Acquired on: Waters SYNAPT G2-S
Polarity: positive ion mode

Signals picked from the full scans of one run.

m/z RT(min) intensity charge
225.107 7.84 1.0e2 -
154.978 7.84 9.4e1 -
111.037 7.86 3.0e2 -
251.124 7.86 1.4e2 -
178.063 7.90 2.5e2 -
176.925 7.90 1.6e2 -
213.109 7.91 1.9e2 -
195.907 7.93 4.1e2 -
268.907 7.93 4.0e2 -
227.122 7.93 3.2e2 -
92.959 7.93 1.6e2 -
207.096 7.95 2.1e2 -
139.000 7.96 3.5e2 -
219.133 7.96 2.8e2 -
170.091 7.96 2.2e2 -
101.943 7.96 1.0e2 -
137.958 7.98 3.8e2 -
182.186 7.98 3.4e2 -
198.029 7.98 3.2e2 -
125.089 7.98 2.8e2 -
172.127 7.98 2.2e2 -
171.115 7.98 1.9e2 -
216.126 7.98 1.8e2 -
163.069 7.98 1.4e2 -
122.054 7.98 1.1e2 -
267.061 7.98 8.2e1 -
107.078 7.99 2.1e2 -
187.122 7.99 1.4e2 -
262.178 7.99 1.1e2 -
201.883 8.04 2.3e2 -
208.938 8.04 1.8e2 -
302.080 8.04 1.5e2 -
219.893 8.04 8.7e1 -
175.106 8.06 2.3e2 -
279.862 8.06 2.2e2 -
138.980 8.06 2.1e2 -
109.962 8.06 1.8e2 -
225.108 8.06 1.5e2 -
269.134 8.09 2.5e2 -
114.083 8.09 1.4e2 -
